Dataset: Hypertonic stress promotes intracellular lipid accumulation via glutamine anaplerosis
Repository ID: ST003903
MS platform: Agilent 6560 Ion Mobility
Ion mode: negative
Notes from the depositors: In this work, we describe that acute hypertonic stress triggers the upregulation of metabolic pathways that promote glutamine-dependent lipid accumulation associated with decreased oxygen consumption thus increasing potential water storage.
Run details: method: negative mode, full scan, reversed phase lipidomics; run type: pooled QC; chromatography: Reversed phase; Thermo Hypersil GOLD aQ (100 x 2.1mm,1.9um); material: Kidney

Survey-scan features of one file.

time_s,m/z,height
642,793.501,4.2e4
642,564.402,2.6e4
643,855.502,3.0e4
648,819.517,2.1e5
652,526.447,2.1e5
652,480.442,3.0e4
653,822.528,1.0e5
655,743.486,2.0e5
667,537.488,4.6e4
667,512.396,2.6e4
668,848.545,1.3e5
668,760.494,8.9e4
668,607.563,4.0e4
668,595.527,3.0e4
668,1238.770,2.7e4
668,139.007,2.6e4
669,719.487,3.0e5
669,1175.775,1.6e5
669,845.533,1.0e5
669,819.516,5.8e4
669,635.561,5.7e4
669,738.507,4.1e4
669,762.505,3.6e4
670,745.502,3.8e6
670,769.502,3.9e5
670,821.533,3.4e5
670,722.497,2.3e5
670,531.350,1.8e5
670,881.518,1.6e5
670,473.282,7.1e4
670,113.060,6.8e4
670,325.184,4.7e4
670,530.353,4.4e4
670,311.169,4.3e4
670,739.463,4.1e4
670,185.028,3.9e4
670,596.528,3.6e4
670,421.189,3.0e4
670,784.535,2.9e4
670,718.477,2.9e4
670,757.501,2.8e4
671,795.518,4.3e5
671,797.531,2.1e5
671,783.522,5.4e4
671,710.476,5.0e4
671,847.545,4.9e4
671,776.543,3.8e4
671,504.354,3.7e4
671,613.515,3.3e4
671,764.523,3.1e4
671,693.597,2.7e4
671,245.102,2.6e4
672,771.518,9.3e5
672,505.351,1.4e5
672,173.045,6.0e4
672,874.560,4.4e4
672,782.532,4.2e4
672,785.537,2.6e4
673,798.530,2.9e5
673,112.985,2.1e5
673,831.502,1.6e5
673,907.533,1.3e5
673,731.486,9.9e4
673,479.351,3.5e4
674,551.503,4.0e4
675,719.533,1.9e5
676,165.019,3.8e4
679,1354.782,6.3e4
681,745.549,7.5e5
686,736.491,1.9e5
687,748.513,1.0e6
687,778.513,1.6e5
689,857.518,5.8e5
689,807.502,1.2e5
689,742.546,5.0e4
690,824.544,2.5e5
691,718.480,4.6e4
692,774.529,1.5e6
693,549.524,1.1e5
693,821.533,5.4e4
693,842.518,2.7e4
695,883.534,1.0e6
695,833.518,3.0e5
695,744.496,3.8e4
695,808.546,3.7e4
698,686.476,1.4e5
698,797.533,1.3e5
698,365.342,3.8e4
700,719.487,1.5e5
701,760.494,1.1e5
703,762.508,9.9e4
703,754.502,5.2e4
703,795.517,3.3e4
703,1475.033,2.5e4
704,745.502,2.2e6
704,813.490,3.6e4
704,847.547,2.5e4
705,786.511,4.0e4
706,736.510,6.3e4
706,780.518,3.2e4
706,845.518,2.6e4
709,823.548,4.5e4
709,812.544,2.9e4
711,871.534,4.8e4
712,733.549,3.1e5
713,694.481,1.2e5
714,771.518,8.2e5
714,579.535,5.6e4
715,732.484,8.6e4
718,828.562,1.3e6
718,850.560,1.0e6
718,708.517,5.5e4
718,896.552,2.6e4
719,784.547,5.3e4
720,747.517,3.9e5
720,1109.693,6.2e4
720,1063.688,3.0e4
721,758.500,7.1e4
722,762.513,5.1e5
722,876.575,4.4e5
722,833.517,2.4e5
722,736.492,2.1e5
723,843.538,1.5e5
723,554.478,1.1e5
724,773.533,1.4e6
725,869.554,4.1e5
725,847.534,2.8e4
726,800.545,5.1e5
726,788.530,3.2e5
727,580.495,2.3e5
728,740.546,6.1e6
728,1482.096,1.4e5
728,909.548,1.1e5
728,808.540,9.7e4
728,1515.083,5.6e4
729,720.497,6.4e5
729,739.539,3.3e5
729,1462.048,3.4e4
729,767.501,3.4e4
730,712.491,8.7e4
732,746.512,2.6e5
732,661.519,5.4e4
733,734.533,1.5e5
733,759.516,1.0e5
733,473.399,4.5e4
733,793.522,3.9e4
734,814.558,3.3e4
734,927.520,2.9e4
735,859.534,1.5e6
735,810.564,2.0e5
735,760.546,1.5e5
735,754.544,6.3e4
736,836.579,1.0e5
737,722.508,9.4e4
737,819.535,4.2e4
737,894.547,3.7e4
738,826.560,2.3e6
738,1532.090,5.3e4
738,818.517,3.7e4
738,1608.118,2.6e4
739,750.529,2.4e6
739,852.576,8.7e5
739,1456.061,2.9e4
740,1482.077,1.1e5
740,878.590,1.0e5
740,1558.104,9.5e4
741,776.545,7.2e6
741,844.532,7.1e4
741,1584.119,5.1e4
741,663.535,5.0e4
742,738.508,8.0e5
742,799.549,4.1e5
742,1508.089,1.9e5
742,1453.098,5.0e4
742,1470.054,4.7e4
742,1529.122,3.1e4
743,1479.109,3.1e5
743,1441.072,3.7e4
743,708.497,3.3e4
743,1555.137,2.7e4
744,747.566,6.5e6
744,1450.128,1.7e5
744,815.553,6.4e4
744,1496.061,3.7e4
745,911.564,2.0e5
745,834.563,1.4e5
745,687.544,1.1e5
745,825.565,6.5e4
745,809.518,4.8e4
745,1467.087,3.8e4
746,688.492,3.6e5
746,1505.119,1.4e5
746,1588.114,1.2e5
746,1617.093,8.1e4
746,1515.183,4.1e4
747,885.550,6.8e6
747,764.523,7.2e5
747,1485.198,6.7e4
747,1643.107,6.6e4
747,1623.184,3.5e4
747,953.536,2.6e4
748,782.638,1.4e6
748,835.535,1.0e6
748,781.631,6.0e4
748,1540.193,4.2e4
749,1449.077,6.8e4
749,860.574,5.0e4
749,1514.180,4.4e4
749,787.552,4.3e4
749,1633.066,3.0e4
749,698.556,2.5e4
750,746.513,2.9e6
750,744.562,2.1e5
750,1484.148,3.1e4
750,1494.032,2.7e4
751,1478.057,1.1e5
751,814.501,2.5e4
752,716.517,1.1e5
752,1504.072,1.0e5
753,861.550,1.5e6
753,772.528,7.6e5
753,1593.093,5.4e4
753,1619.103,5.0e4
753,1446.052,3.8e4
754,747.518,2.5e6
754,1534.103,1.8e5
754,1530.087,3.2e4
755,568.494,2.0e5
756,802.560,4.6e6
756,1560.118,1.0e5
757,1506.088,9.0e4
757,870.547,5.7e4
757,784.542,4.3e4
757,814.561,3.8e4
757,1568.117,2.6e4
757,794.535,2.5e4
758,836.580,8.1e5
758,1595.133,3.6e4
758,1586.131,3.1e4
759,714.508,6.5e5
759,677.551,3.0e4
760,1532.101,4.5e4
761,773.534,9.1e5
761,862.589,4.4e5
761,696.497,3.1e5
761,840.577,3.4e4
763,873.549,2.4e5
765,828.576,1.1e6
765,760.527,7.3e5
765,761.518,3.4e5
765,897.579,2.7e4
766,845.551,6.9e4
767,810.563,8.1e5
767,911.564,4.3e4
769,764.541,1.1e5
769,1514.116,4.2e4
769,1529.143,3.4e4
769,1563.160,3.4e4
769,816.516,2.7e4
770,1481.076,3.7e4
770,1582.176,3.5e4
771,722.513,6.1e6
771,1446.030,1.2e5
771,1472.045,1.0e5
771,1555.161,4.9e4
771,752.529,4.4e4
771,866.594,4.3e4
771,1498.063,3.0e4
772,797.604,8.7e6
772,748.528,2.5e6
772,1475.116,3.7e5
772,1550.206,2.8e5
772,1501.131,1.6e5
772,737.581,6.2e4
772,1549.198,3.4e4
773,796.597,4.5e5
773,775.547,2.9e5
773,1581.171,3.7e4
773,1513.123,3.1e4
773,1462.152,2.8e4
774,709.551,3.5e5
774,734.533,1.3e5
774,865.592,7.8e4
774,1640.164,3.1e4
775,787.541,1.2e5
775,1543.145,3.7e4
776,801.565,3.1e5
776,1614.147,4.9e4
776,702.508,4.9e4
777,861.549,1.7e6
777,790.555,5.5e5
777,878.590,2.3e5
777,663.572,6.1e4
777,1504.142,3.8e4
777,849.552,3.3e4
777,1425.094,2.7e4
778,672.497,6.0e5
778,871.569,1.4e5
778,1591.196,3.2e4
778,1516.108,2.8e4
779,816.575,3.0e5
779,786.532,2.4e5
779,1565.180,3.7e4
779,1544.143,3.7e4
779,904.605,2.8e4
780,750.543,1.1e6
780,728.524,6.7e4
780,1518.119,5.0e4
780,1492.103,3.5e4
781,812.581,1.9e6
781,838.596,1.5e6
781,724.528,1.1e6
781,864.610,2.8e5
781,795.530,6.0e4
781,1606.169,2.8e4
782,821.551,8.8e4
782,591.571,6.1e4
782,648.497,3.2e4
783,1442.089,2.6e4
783,582.510,2.8e6
783,736.549,9.2e5
783,761.541,3.4e5
783,913.580,2.1e5
783,786.559,1.9e5
783,536.504,1.9e5
783,165.019,3.4e4
783,1531.144,2.8e4
784,674.511,2.4e5
784,847.569,1.0e5
784,599.500,5.3e4
784,827.582,4.5e4
784,572.481,3.6e4
784,1468.101,2.7e4
786,740.523,3.7e5
786,1579.113,2.6e4
787,887.565,5.2e6
787,698.512,3.6e5
787,700.526,1.6e5
787,710.512,8.9e4
787,1605.128,8.1e4
787,608.526,3.3e4
788,955.551,6.6e4
790,832.570,2.5e4
791,581.526,6.0e4
791,621.582,5.8e4
792,701.527,8.4e4
792,1410.844,6.4e4
792,666.509,2.8e4
793,880.606,3.4e5
793,875.565,9.8e4
793,1436.859,2.9e4
794,762.565,3.3e6
794,854.591,1.2e6
794,788.581,1.0e6
794,792.554,2.4e5
794,1480.126,5.3e4
794,842.591,5.2e4
794,1572.152,3.9e4
794,1506.140,3.8e4
794,826.594,3.4e4
795,733.546,1.7e5
795,1484.102,1.1e5
795,1534.093,5.6e4
795,1510.117,5.1e4
795,834.528,4.9e4
795,800.577,3.9e4
795,1576.135,3.6e4
795,1598.163,2.5e4
796,766.539,4.0e6
796,759.562,6.7e4
796,837.551,4.6e4
796,1496.120,3.6e4
797,1526.114,2.6e5
797,1522.139,1.7e5
797,1548.153,9.2e4
797,1552.129,5.2e4
797,1614.164,4.9e4
797,901.580,4.8e4
797,1500.099,3.7e4
798,778.560,1.3e6
798,873.577,5.4e4
799,1538.134,1.5e5
799,872.562,8.8e4
800,804.576,1.4e7
800,1564.151,8.6e5
800,1623.140,6.9e4
801,863.565,9.9e5
802,716.523,2.3e6
802,774.544,4.2e5
802,1476.098,2.4e5
803,1590.166,4.8e5
803,584.525,5.9e4
803,1535.131,4.7e4
804,1502.113,2.3e5
804,1649.153,4.3e4
804,1460.084,2.7e4
805,830.591,6.0e6
805,742.539,1.8e6
805,775.550,5.1e5
805,1616.180,1.4e5
